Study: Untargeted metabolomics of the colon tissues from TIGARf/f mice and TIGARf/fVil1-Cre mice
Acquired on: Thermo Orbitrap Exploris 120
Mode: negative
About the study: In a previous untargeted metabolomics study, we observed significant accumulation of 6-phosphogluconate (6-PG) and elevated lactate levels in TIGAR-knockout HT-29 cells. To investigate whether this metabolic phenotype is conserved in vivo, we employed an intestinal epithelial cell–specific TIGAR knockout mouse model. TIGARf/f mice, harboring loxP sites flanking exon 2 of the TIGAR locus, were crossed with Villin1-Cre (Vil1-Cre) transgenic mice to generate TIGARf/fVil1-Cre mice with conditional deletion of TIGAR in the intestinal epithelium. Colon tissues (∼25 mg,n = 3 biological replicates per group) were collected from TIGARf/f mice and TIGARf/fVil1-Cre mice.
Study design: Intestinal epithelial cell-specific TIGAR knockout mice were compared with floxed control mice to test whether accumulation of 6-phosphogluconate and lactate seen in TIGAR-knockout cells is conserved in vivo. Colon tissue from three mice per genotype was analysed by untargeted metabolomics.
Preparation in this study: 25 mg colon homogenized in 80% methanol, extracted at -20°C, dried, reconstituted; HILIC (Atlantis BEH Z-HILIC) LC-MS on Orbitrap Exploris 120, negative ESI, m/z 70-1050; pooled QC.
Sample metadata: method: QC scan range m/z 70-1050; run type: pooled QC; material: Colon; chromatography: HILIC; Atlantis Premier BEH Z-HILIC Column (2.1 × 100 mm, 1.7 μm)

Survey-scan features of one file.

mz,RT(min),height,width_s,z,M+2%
754.9733,2.63,4.3e4,16,-,-
157.0394,2.63,2.6e4,10,-,-
341.9112,2.63,2.2e4,24,-,-
263.0125,2.63,4.2e4,6,-,-
331.9591,2.63,2.6e4,12,-,-
413.9614,2.63,2.2e4,15,-,-
222.0982,2.64,3.4e4,3,-,-
492.9902,2.64,3.2e4,21,-,-
141.0240,2.64,2.8e4,5,-,-
593.9416,2.64,2.7e4,15,-,-
450.0089,2.65,6.6e4,43,-,-
143.9156,2.65,3.3e4,35,-,-
143.0362,2.65,2.5e4,9,-,-
386.9424,2.65,2.3e4,19,-,-
236.9786,2.66,3.4e4,5,-,-
155.9469,2.66,3.0e4,7,-,-
159.0149,2.66,2.8e4,9,-,-
814.9819,2.66,2.6e4,9,-,-
683.1007,2.66,2.5e4,10,-,-
566.9226,2.66,2.4e4,22,-,-
116.9725,2.66,2.2e5,8,-,-
282.0844,2.66,1.3e5,3,-,-
364.0870,2.66,3.0e4,2,-,-
190.9859,2.66,2.8e4,19,-,-
611.9643,2.66,2.8e4,11,-,-
110.0248,2.66,2.8e4,4,-,-
121.0349,2.66,2.6e4,43,-,-
364.9781,2.67,3.7e4,27,-,-
136.0265,2.67,2.5e4,37,-,-
638.9832,2.67,2.4e4,20,-,-
118.9269,2.67,2.3e4,4,-,-
307.9976,2.68,1.3e5,81,-,-
388.0289,2.68,4.9e4,20,-,-
635.0012,2.68,3.7e4,16,-,-
651.9826,2.68,3.4e4,12,-,-
141.0096,2.68,3.3e4,32,-,-
715.0381,2.68,3.2e4,17,-,-
154.9474,2.69,1.6e5,71,-,-
72.9931,2.69,4.2e4,34,-,-
359.0141,2.69,2.9e4,28,-,-
104.0128,2.69,2.7e4,13,-,-
508.9644,2.69,2.6e4,28,-,-
284.0304,2.70,4.2e4,43,-,-
151.0612,2.70,3.1e4,5,-,-
651.9001,2.70,3.0e4,8,-,-
91.0301,2.70,2.7e4,8,-,-
542.9619,2.70,2.5e4,7,-,-
614.0143,2.70,2.4e4,27,-,-
757.9481,2.70,2.2e4,15,-,-
233.0213,2.71,7.9e4,3,-,-
149.0468,2.71,7.1e4,49,-,-
146.9582,2.71,3.1e4,13,-,-
112.0153,2.71,3.0e4,8,-,-
659.9710,2.71,2.7e4,12,-,-
148.0437,2.72,1.1e5,4,-,-
230.0468,2.72,7.6e4,4,-,-
656.9964,2.72,5.3e4,17,-,-
438.9660,2.72,3.0e4,6,-,-
399.9797,2.72,2.2e4,18,-,-
229.1445,2.73,9.5e4,5,-,-
529.0375,2.73,5.9e4,20,1,-
282.9757,2.73,4.8e4,44,-,-
611.0406,2.73,3.9e4,15,1,-
738.9995,2.73,3.6e4,8,-,-
301.9807,2.73,2.7e4,7,-,-
316.9789,2.73,2.7e4,32,-,-
367.0287,2.73,2.6e4,16,-,-
256.9341,2.73,2.5e4,29,-,-
730.9283,2.73,2.4e4,6,-,-
195.9058,2.73,2.3e4,31,-,-
590.9675,2.74,4.7e4,26,-,-
285.0260,2.74,3.8e4,16,-,-
285.9502,2.74,2.5e4,84,-,-
280.9785,2.74,1.3e5,47,-,-
410.9868,2.74,5.3e4,21,-,-
526.9878,2.74,5.2e4,9,-,-
427.0182,2.74,4.1e4,14,-,-
481.9831,2.74,3.9e4,8,-,-
675.9443,2.74,3.5e4,6,-,-
425.9645,2.74,3.0e4,13,-,-
650.9771,2.74,2.7e4,20,-,-
169.9820,2.74,2.2e4,3,-,-
362.9810,2.75,1.0e5,41,-,-
232.9247,2.75,6.1e4,31,-,-
672.9706,2.75,5.7e4,12,-,-
574.9937,2.75,4.6e4,19,-,-
480.9847,2.75,3.9e4,22,-,-
569.9804,2.75,3.5e4,21,-,-
256.9610,2.75,2.8e4,4,-,-
407.0193,2.75,2.7e4,7,-,-
814.9822,2.75,2.3e4,2,-,-
447.0343,2.76,1.7e5,29,-,-
551.0321,2.76,1.4e5,25,1,-
463.0110,2.76,7.9e4,29,-,-
198.9755,2.76,7.6e4,17,-,-
608.9912,2.76,4.5e4,14,-,-
732.9812,2.76,3.8e4,17,-,-
714.9546,2.76,3.2e4,20,-,-
748.9546,2.76,3.0e4,10,-,-
440.9481,2.76,2.9e4,6,-,-
367.9526,2.76,2.7e4,45,-,-
552.9982,2.76,2.6e4,15,-,-
635.9264,2.76,2.5e4,4,-,-
495.9647,2.76,2.4e4,20,-,-
469.0289,2.77,1.9e5,27,-,-
90.0277,2.77,8.2e4,11,-,-
545.0142,2.77,4.6e4,12,-,-
509.0213,2.77,3.7e4,8,-,-
487.9773,2.77,3.6e4,17,-,-
632.9527,2.77,3.2e4,7,-,-
550.9485,2.77,3.1e4,14,-,-
624.9649,2.77,3.1e4,21,-,-
328.9843,2.77,2.9e4,14,-,-
688.9458,2.77,2.6e4,5,-,-
343.0363,2.77,2.4e4,12,-,-
157.9707,2.77,2.4e4,17,-,-
373.0100,2.77,2.4e4,23,-,-
101.0608,2.78,8.9e4,45,-,-
120.0204,2.78,3.1e4,2,-,-
146.9736,2.78,3.1e4,3,-,-
446.9816,2.78,3.0e4,5,-,-
188.0176,2.78,5.2e4,3,-,-
606.9409,2.78,2.4e4,10,-,-
584.9476,2.78,2.3e4,8,-,-
185.0430,2.79,1.6e5,3,-,-
78.9188,2.79,5.9e4,4,-,-
395.9659,2.79,3.7e4,6,-,-
349.0489,2.79,2.8e4,2,-,-
215.0536,2.80,1.6e5,2,-,-
499.0411,2.80,9.1e4,8,-,-
80.9168,2.80,4.9e4,4,-,-
418.0400,2.80,3.8e4,6,-,-
326.1107,2.80,2.4e4,9,-,-
365.0435,2.81,1.4e5,4,-,-
243.9679,2.81,1.4e5,4,-,-
338.0082,2.81,6.0e4,6,-,-
127.9571,2.81,5.7e4,6,-,-
204.9652,2.81,5.4e4,4,-,-
253.0180,2.81,4.9e4,8,-,-
114.0244,2.81,4.3e4,4,-,-
450.0224,2.81,3.7e4,3,-,-
216.9962,2.81,3.7e4,5,-,-
474.9961,2.81,3.6e4,5,-,-
417.0222,2.81,3.2e4,8,-,-
217.0097,2.81,2.9e4,9,-,-
116.0354,2.81,2.8e4,6,-,-
129.0044,2.81,2.6e4,7,-,-
100.9336,2.81,2.5e4,3,-,-
71.0138,2.81,1.8e5,4,-,-
87.0087,2.81,1.5e5,5,-,-
115.0207,2.81,1.4e5,3,-,-
247.0135,2.81,1.2e5,6,-,-
420.0110,2.81,8.7e4,6,-,-
529.0507,2.81,7.5e4,3,-,-
203.0740,2.81,7.1e4,11,-,-
310.9890,2.81,7.1e4,6,-,-
231.0360,2.81,6.8e4,5,-,-
611.0511,2.81,6.5e4,3,-,-
256.0050,2.81,6.4e4,6,-,-
261.0466,2.81,6.1e4,3,-,-
395.0544,2.81,5.7e4,2,-,-
205.9630,2.81,5.3e4,4,-,-
155.9520,2.81,5.0e4,3,-,-
130.0509,2.81,4.8e4,3,-,-
663.0448,2.81,4.7e4,9,-,-
329.0167,2.81,4.3e4,7,-,-
368.0182,2.81,4.3e4,4,-,-
423.0029,2.81,4.2e4,2,-,-
99.0087,2.81,4.1e4,7,-,-
114.9205,2.81,3.6e4,13,-,-
614.0269,2.81,3.5e4,5,-,-
221.0122,2.81,3.4e4,2,-,-
666.0189,2.81,3.2e4,4,-,-
606.9123,2.81,2.9e4,8,-,-
115.0401,2.81,2.6e4,30,-,-
253.0304,2.82,1.5e5,7,-,-
447.0494,2.82,1.1e5,3,-,-
335.0210,2.82,1.1e5,6,-,-
283.0409,2.82,8.2e4,3,-,-
148.9801,2.82,7.5e4,6,-,-
313.0392,2.82,7.2e4,5,-,-
581.0424,2.82,6.7e4,10,-,-
99.9258,2.82,6.4e4,25,-,-
392.9917,2.82,6.1e4,7,-,-
477.0589,2.82,5.8e4,2,-,-
502.0144,2.82,5.3e4,6,-,-
693.0545,2.82,4.7e4,5,-,-
340.9991,2.82,4.4e4,2,-,-
395.0409,2.82,3.7e4,3,-,-
312.9862,2.82,3.1e4,5,-,-
641.0602,2.82,3.1e4,4,-,-
681.9936,2.82,2.9e4,4,-,-
313.9637,2.82,2.6e4,5,-,-
584.0173,2.83,4.6e4,7,-,-
191.9839,2.83,4.2e4,13,-,-
221.1548,2.83,3.9e4,5,-,-
597.0150,2.83,2.5e4,11,-,-
606.9042,2.83,2.4e4,4,-,-
369.9686,2.83,2.4e4,3,-,-
93.0206,2.84,2.1e5,13,-,-
417.0370,2.84,1.8e5,7,-,-
172.9470,2.84,5.9e4,7,-,-
687.0061,2.84,3.7e4,9,-,-
104.0128,2.84,3.1e4,16,-,-
769.0091,2.84,2.6e4,4,-,-
239.0769,2.84,2.3e4,5,-,-
218.9583,2.85,3.9e4,22,-,-
493.0222,2.85,3.7e4,8,-,-
129.0193,2.85,3.1e4,8,-,-
127.0149,2.86,3.5e4,12,-,-
702.9800,2.87,3.0e4,3,-,-
336.0371,2.87,2.7e4,3,-,-
235.9801,2.87,2.4e4,15,-,-
89.0288,2.88,5.3e4,7,-,-
101.9809,2.88,3.3e4,25,-,-
124.9914,2.88,2.8e4,2,-,-
225.9276,2.88,2.6e4,3,-,-
298.1294,2.88,2.2e4,5,-,-
328.9843,2.88,2.3e4,2,-,-
124.0016,2.89,2.8e4,20,-,-
265.0749,2.89,2.7e4,38,-,-
108.0316,2.89,2.5e4,9,-,-
187.0099,2.89,2.3e4,12,-,-
305.2486,2.90,3.0e4,10,-,-
236.9922,2.90,2.5e4,14,-,-
144.9949,2.90,2.4e4,5,-,-
604.9540,2.90,2.2e4,10,-,-
141.0240,2.91,3.9e4,3,-,-
114.9363,2.91,3.4e4,39,-,-
692.9592,2.91,2.6e4,7,-,-
96.0091,2.92,3.9e4,40,-,-
166.9144,2.92,2.5e4,6,-,-
110.0360,2.92,2.4e4,3,-,-
73.0295,2.92,1.5e5,6,-,-
135.0506,2.92,3.1e4,38,-,-
204.0262,2.92,2.6e4,6,-,-
159.0149,2.92,2.4e4,9,-,-
156.9443,2.93,3.0e4,39,-,-
658.0004,2.93,2.4e4,5,-,-
141.0095,2.94,4.2e4,9,-,-
627.9388,2.94,3.1e4,6,-,-
146.9583,2.94,2.9e4,36,-,-
238.9128,2.94,2.7e4,11,-,-
359.0140,2.94,2.2e4,4,-,-
201.0379,2.96,4.4e4,3,-,-
358.9454,2.96,3.4e4,36,-,-
269.2485,2.96,3.1e4,8,-,-
301.9806,2.96,2.2e4,4,-,-
593.9420,2.96,3.1e4,34,-,-
91.0297,2.96,2.4e4,22,-,-
102.0560,2.97,3.7e4,64,-,-
717.9292,2.97,3.5e4,6,-,-
238.9686,2.97,2.5e4,38,-,-
606.9411,2.98,2.4e4,4,-,-
586.9959,2.99,2.8e4,8,-,-
258.9314,2.99,2.8e4,9,-,-
157.9707,2.99,2.4e4,33,-,-
384.9870,2.99,2.3e4,20,-,-
460.9581,2.99,2.3e4,13,-,-
550.9487,2.99,3.3e4,9,-,-
440.9485,3.00,3.5e4,8,-,-
101.0244,3.00,2.6e4,12,-,-
326.1106,3.00,2.2e4,13,-,-
222.9527,3.01,3.1e4,37,-,-
129.0194,3.01,2.7e4,4,-,-
98.9490,3.02,1.3e5,81,-,-
161.0455,3.02,4.6e4,17,-,-
524.9954,3.02,2.9e4,34,-,-
155.9469,3.02,2.9e4,9,-,-
320.9711,3.02,2.8e4,12,-,-
774.9627,3.02,2.3e4,7,-,-
405.9741,3.03,3.9e4,36,-,-
532.0121,3.03,3.8e4,10,-,-
114.9493,3.03,3.6e4,14,-,-
210.1500,3.03,3.2e4,20,-,-
195.1390,3.03,2.7e4,25,-,-
250.9758,3.03,2.5e4,14,-,-
128.0717,3.03,4.0e4,2,-,-
204.0263,3.03,3.5e4,5,-,-
232.9753,3.03,2.9e4,35,-,-
487.9774,3.03,2.8e4,12,-,-
287.9939,3.03,2.4e4,5,-,-
387.0095,3.03,2.3e4,12,-,-
292.8915,3.03,2.2e4,10,-,-
224.9620,3.04,6.7e4,3,-,-
143.0211,3.04,6.2e4,36,-,-
227.2016,3.04,3.8e4,14,-,-
495.9646,3.04,2.6e4,31,-,-
122.0248,3.04,2.3e4,19,-,-
198.0747,3.05,1.2e5,3,-,-
201.0492,3.05,4.2e4,3,-,-
757.9479,3.05,3.4e4,34,-,-
362.0802,3.05,3.3e4,4,-,-
311.1686,3.05,2.6e4,27,-,-
285.0260,3.06,4.8e4,35,-,-
141.0240,3.06,3.9e4,9,-,-
190.9859,3.06,3.3e4,20,-,-
444.0836,3.06,3.1e4,2,-,-
425.9645,3.06,2.7e4,7,-,-
731.0117,3.06,2.5e4,6,-,-
218.0063,3.07,8.7e4,41,-,-
400.9979,3.07,3.7e4,25,-,-
171.1026,3.07,3.4e4,19,-,-
95.0251,3.07,2.8e4,33,-,-
144.0666,3.07,2.3e4,4,-,-
628.9830,3.07,2.2e4,13,-,-
173.1182,3.08,2.3e4,17,-,-
112.0153,3.09,3.3e4,27,-,-
292.8913,3.09,2.8e4,17,-,-
455.0134,3.09,2.6e4,4,-,-
402.9994,3.10,6.0e4,38,-,-
193.0870,3.10,3.3e4,39,-,-
92.0128,3.10,2.9e4,29,-,-
368.9302,3.10,2.2e4,9,-,-
174.9924,3.11,6.8e4,45,-,-
650.9771,3.11,4.6e4,15,-,-
482.9822,3.11,3.0e4,4,-,-
225.0251,3.11,2.7e4,16,-,-
872.9416,3.11,2.4e4,6,-,-
770.9487,3.11,2.3e4,27,-,-
141.0096,3.11,4.2e4,11,-,-
474.9778,3.11,3.1e4,24,-,-
556.9805,3.11,2.8e4,21,-,-
522.9520,3.12,2.6e4,7,-,-
192.9589,3.12,2.3e4,5,-,-
381.0085,3.13,8.1e4,35,-,-
569.9803,3.13,4.1e4,35,-,-
301.9805,3.13,3.2e4,16,-,-
121.0349,3.13,3.0e4,27,-,-
158.9100,3.13,2.7e4,19,-,-
568.9752,3.13,2.5e4,8,-,-
610.9576,3.13,2.4e4,34,-,-
562.9876,3.13,2.4e4,8,-,-
94.9806,3.14,6.1e4,38,-,-
634.0384,3.14,4.5e4,28,-,-
186.0077,3.14,3.1e4,17,-,-
227.0740,3.14,2.6e4,15,-,-
748.9542,3.14,2.6e4,9,-,-
307.0276,3.14,2.4e4,13,-,-
206.0458,3.14,9.3e4,3,-,-
881.0104,3.14,3.7e4,5,-,-
162.0561,3.14,3.6e4,2,-,-
269.2486,3.14,2.6e4,16,-,-
131.0714,3.14,2.5e4,25,-,-
545.0144,3.15,7.5e4,33,-,-
624.9648,3.15,3.7e4,35,-,-
688.9449,3.15,3.4e4,19,-,-
115.0401,3.15,3.3e4,13,-,-
130.0509,3.15,3.2e4,17,-,-
709.0198,3.15,3.1e4,3,-,-
383.9828,3.15,2.3e4,15,-,-
627.9380,3.15,2.2e4,9,-,-
567.0059,3.16,9.3e4,34,1,-
649.0092,3.16,7.5e4,35,-,-
239.0771,3.16,3.7e4,30,-,-
178.9837,3.16,3.4e4,33,-,-
733.9027,3.16,2.6e4,11,-,-
159.0424,3.16,2.5e4,9,-,-
238.9127,3.16,2.4e4,8,-,-
552.0354,3.17,4.7e4,24,-,-
141.0241,3.17,4.0e4,5,-,-
91.0301,3.17,3.4e4,13,-,-
614.0141,3.17,3.0e4,18,-,-
276.9429,3.17,2.9e4,37,-,-
239.0597,3.17,2.3e4,11,-,-
213.1496,3.17,2.3e4,6,-,-
627.0171,3.18,6.8e4,26,-,-
196.9943,3.18,5.8e4,38,-,-
256.9611,3.18,3.9e4,13,-,-
708.9351,3.18,3.5e4,34,-,-
359.0140,3.18,2.7e4,23,-,-
604.9544,3.18,3.2e4,12,-,-
90.0097,3.18,2.8e4,10,-,-
644.9895,3.18,2.4e4,6,-,-
196.0590,3.20,1.2e5,3,-,-
442.0678,3.20,4.9e4,2,-,-
199.0336,3.20,4.8e4,3,-,-
386.9423,3.20,3.6e4,28,-,-
146.0247,3.20,2.6e4,13,-,-
360.0648,3.21,4.2e4,3,-,-
350.1086,3.21,3.7e4,3,-,-
220.9959,3.21,3.1e4,36,-,-
278.0622,3.21,2.8e4,2,-,-
256.0676,3.21,2.8e4,2,-,-
284.0303,3.22,6.0e4,32,-,-
343.0365,3.22,3.8e4,14,-,-
76.9700,3.22,3.5e4,37,-,-
508.9643,3.22,3.5e4,28,-,-
118.9269,3.22,2.4e4,14,-,-
143.0362,3.22,2.2e4,8,-,-
99.0064,3.23,3.6e4,15,-,-
142.9249,3.23,3.1e4,37,-,-
651.9002,3.23,2.7e4,27,-,-
189.0404,3.24,2.1e5,3,-,-
365.0310,3.24,1.9e5,37,-,-
129.0193,3.24,6.7e4,5,-,-
481.9827,3.24,6.1e4,8,1,-
440.9484,3.24,3.2e4,21,-,-
547.9884,3.24,2.5e4,33,-,-
172.9579,3.25,1.4e5,38,-,-
